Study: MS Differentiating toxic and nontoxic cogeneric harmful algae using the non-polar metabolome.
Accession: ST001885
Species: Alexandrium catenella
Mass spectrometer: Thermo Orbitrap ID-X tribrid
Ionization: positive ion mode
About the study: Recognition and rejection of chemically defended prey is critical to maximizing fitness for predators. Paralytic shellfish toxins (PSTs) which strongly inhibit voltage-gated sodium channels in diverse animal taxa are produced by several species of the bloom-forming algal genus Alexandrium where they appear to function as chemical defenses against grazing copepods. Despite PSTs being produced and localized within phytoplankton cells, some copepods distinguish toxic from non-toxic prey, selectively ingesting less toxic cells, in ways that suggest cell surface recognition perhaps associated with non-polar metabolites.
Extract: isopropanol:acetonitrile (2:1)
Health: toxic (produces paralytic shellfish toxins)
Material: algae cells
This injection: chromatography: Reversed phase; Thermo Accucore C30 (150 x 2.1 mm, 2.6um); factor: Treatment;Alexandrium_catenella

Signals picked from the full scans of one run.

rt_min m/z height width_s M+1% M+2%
9.54 1289.136 4.1e5 3 83 -
9.55 1129.011 2.6e6 4 83 37
9.55 1307.235 2.0e6 3 86 42
9.55 279.159 1.7e6 131 - -
9.55 1249.105 1.2e6 4 81 42
9.55 1183.982 1.1e6 4 114 44
9.55 1263.120 8.5e5 4 89 42
9.55 1281.219 5.5e5 3 99 62
9.55 1931.819 5.2e5 3 188 -
9.55 1275.120 5.1e5 4 89 -
9.56 1293.219 4.8e6 3 100 49
9.56 1943.819 1.2e6 3 145 -
9.56 836.728 6.2e5 3 78 -
9.56 205.086 4.4e5 9 - -
9.56 1347.266 1.6e6 4 99 57
9.56 1267.203 1.1e6 3 83 46
9.56 1917.804 6.7e5 2 148 99
9.57 984.896 1.1e6 4 76 -
9.57 1119.005 8.2e5 3 85 36
9.57 1039.867 7.4e5 3 73 26
9.57 848.771 4.3e5 10 - -
9.57 1947.839 4.3e5 4 41 -
9.58 958.880 4.4e6 4 71 24
9.58 1092.990 1.7e6 3 78 28
9.58 1079.977 1.7e6 3 39 10
9.58 1013.851 1.3e6 3 70 25
9.58 458.420 1.0e6 142 - -
9.58 1231.054 5.6e5 8 106 35
9.58 1028.958 4.5e5 3 57 -
9.59 1060.927 6.1e5 4 73 31
9.59 1375.297 4.3e5 3 84 39
9.60 838.822 1.9e6 3 55 16
9.61 1109.966 4.4e6 4 76 33
9.61 1189.104 4.0e6 4 91 35
9.61 1350.284 4.2e5 3 47 -
9.62 1078.995 2.6e6 4 75 31
9.63 1135.981 1.2e6 4 78 35
9.63 1044.990 1.1e6 3 69 28
9.63 1030.974 1.0e6 7 72 -
9.63 1157.042 8.5e5 4 72 36
9.63 1149.073 5.6e5 4 78 33
9.64 1201.104 1.2e6 4 85 30
9.64 1215.120 9.0e5 4 100 40
9.64 1411.152 4.3e5 4 110 76
9.65 1257.073 1.4e6 4 93 45
9.65 965.851 5.3e5 7 83 -
9.66 922.786 5.7e5 10 81 -
9.66 1851.726 4.1e5 3 113 86
9.67 939.835 3.2e6 3 62 25
9.67 913.820 4.1e5 3 69 12
9.67 978.943 8.7e5 4 63 22
9.67 992.958 6.3e5 4 65 25
9.68 1241.021 1.2e6 3 109 51
9.69 986.911 8.7e5 8 68 -
9.71 1403.328 4.3e6 3 105 52
9.71 1386.302 5.1e5 3 88 59
9.71 1408.284 4.6e5 3 107 52
9.72 1036.927 1.2e6 4 69 24
9.72 472.436 5.0e5 127 - -
9.73 1159.057 2.0e6 4 78 28
9.73 1377.313 1.7e6 3 109 53
9.73 1360.286 4.7e5 3 86 46
9.74 1137.997 3.1e6 4 76 31
9.74 1203.120 2.9e6 4 87 36
9.74 1217.136 2.4e6 4 85 36
9.74 1088.958 8.9e5 3 80 29
9.75 1107.026 1.2e6 3 76 30
9.75 1351.297 5.4e5 3 103 53
9.78 479.392 3.1e6 144 - -
9.79 1059.005 6.6e5 3 73 22
9.80 1047.005 3.8e6 4 76 33
9.80 967.866 3.1e6 4 71 22
9.81 936.896 1.6e6 4 71 25
9.83 876.802 9.9e5 4 80 20
9.83 822.755 9.4e5 2 51 19
9.83 850.786 8.5e5 2 62 14
9.83 922.786 8.4e5 2 89 16
9.83 848.770 7.4e5 2 59 -
9.83 894.755 6.4e5 2 72 -
9.83 968.770 5.2e5 2 59 9
9.83 868.739 5.1e5 3 36 -
9.83 896.770 4.5e5 2 60 16
9.85 448.327 5.4e5 141 - -
9.95 990.942 8.3e5 4 71 25
10.12 876.802 8.5e5 3 75 24
10.12 922.786 7.6e5 2 61 -
10.12 822.755 6.8e5 3 55 16
10.12 850.786 6.0e5 3 69 -
10.18 1301.166 1.0e6 4 102 50
10.29 876.802 1.1e6 2 69 -
10.29 922.786 1.0e6 2 67 15
10.29 848.770 8.2e5 2 59 -
10.29 822.755 7.3e5 2 57 17
10.29 850.786 6.8e5 2 67 19
10.29 894.755 4.9e5 2 66 -
10.40 480.396 4.7e5 133 - -
10.48 876.801 5.5e5 2 64 -
10.48 850.786 4.2e5 2 59 17
10.56 922.786 4.2e5 2 51 9
10.94 876.802 8.0e5 2 68 9
10.94 922.786 6.9e5 2 66 -
10.94 850.786 6.2e5 2 56 -
10.94 822.755 5.8e5 2 54 14
10.94 848.770 5.1e5 2 63 -
10.94 894.755 4.3e5 2 63 -
11.30 413.266 3.2e6 106 - -
11.44 922.786 5.0e5 2 58 -
11.44 876.802 4.9e5 2 54 15
11.46 414.270 9.2e5 102 - -
11.66 393.297 5.0e5 92 - -
11.70 301.141 1.4e6 106 21 -
11.72 896.770 3.7e6 3 61 18
11.72 794.724 2.1e6 3 50 -
11.72 948.802 2.1e6 3 66 -
11.72 946.880 1.3e6 2 57 -
11.72 872.771 1.3e6 3 52 -
11.72 874.786 1.1e6 3 51 -
11.72 881.757 1.0e6 3 - -
11.72 892.833 9.3e5 3 58 -
11.72 920.864 9.2e5 2 65 -
11.72 906.849 8.7e5 3 60 -
11.72 918.849 8.4e5 3 64 -
11.72 902.817 8.0e5 3 - -
11.72 855.742 7.5e5 3 52 -
11.72 960.896 7.4e5 3 71 -
11.72 992.864 7.0e5 3 73 -
11.72 932.864 6.7e5 4 55 -
11.72 934.880 6.6e5 2 74 -
11.72 1006.880 4.8e5 4 77 -
11.73 894.755 4.1e6 3 60 -
11.73 868.739 3.0e6 3 62 14
11.73 968.770 2.2e6 3 68 23
11.73 750.559 2.1e6 3 49 16
11.73 886.692 1.8e6 3 54 -
11.73 764.575 1.5e6 3 49 -
11.73 846.755 1.3e6 3 52 -
11.73 940.739 1.2e6 3 73 -
11.73 700.628 1.1e6 3 45 -
11.73 860.677 1.0e6 3 55 -
11.73 818.724 9.8e5 3 53 -
11.73 844.739 9.2e5 3 52 -
11.73 918.755 9.2e5 3 - -
11.73 840.708 8.9e5 3 58 12
11.73 927.742 8.9e5 3 62 -
11.73 932.677 8.8e5 3 58 -
11.73 914.724 8.1e5 3 - -
11.73 890.724 7.9e5 3 - -
11.73 994.786 7.7e5 3 76 -
11.73 926.745 7.6e5 3 - -
11.73 912.729 6.8e5 3 54 -
11.73 658.541 6.7e5 3 38 -
11.73 827.710 6.7e5 3 50 -
11.73 680.481 6.6e5 3 44 -
11.73 832.646 5.5e5 3 - -
11.73 699.596 5.3e5 3 45 -
11.73 397.415 5.1e5 4 - -
11.73 786.701 4.4e5 3 40 -
11.73 964.833 4.2e5 4 - -
11.75 886.620 1.2e6 3 61 -
11.75 853.726 6.4e5 3 58 -
11.75 899.710 5.5e5 3 71 -
11.75 882.761 5.1e5 3 20 -
11.76 772.573 3.7e6 3 49 13
11.76 786.588 3.0e6 3 51 11
11.76 872.604 1.7e6 3 67 -
11.76 784.500 8.7e5 3 44 -
11.76 976.599 4.8e5 3 - -
11.76 906.682 4.2e5 2 - -
11.78 226.951 2.1e6 7 - -
11.78 430.914 1.7e6 8 - -
11.78 498.901 1.4e6 8 - -
11.78 566.889 1.4e6 6 11 -
11.78 702.864 1.1e6 7 15 -
11.78 770.851 1.1e6 7 - -
11.78 362.926 1.1e6 6 6 -
11.78 634.876 1.0e6 7 9 4
11.78 838.839 9.7e5 7 14 -
11.78 906.826 6.7e5 7 16 8
11.78 1042.801 6.1e5 4 - -
11.78 974.814 5.8e5 7 24 -
11.78 158.964 4.9e5 6 - -
11.78 1110.788 4.6e5 4 22 -
11.84 800.604 1.7e6 3 - -
11.84 772.572 1.3e6 2 51 17
11.84 814.619 8.6e5 3 49 17
11.84 786.588 6.7e5 2 48 -
11.84 872.604 5.1e5 2 55 19
11.84 490.374 4.2e5 2 - -
11.91 801.607 7.9e5 5 - -
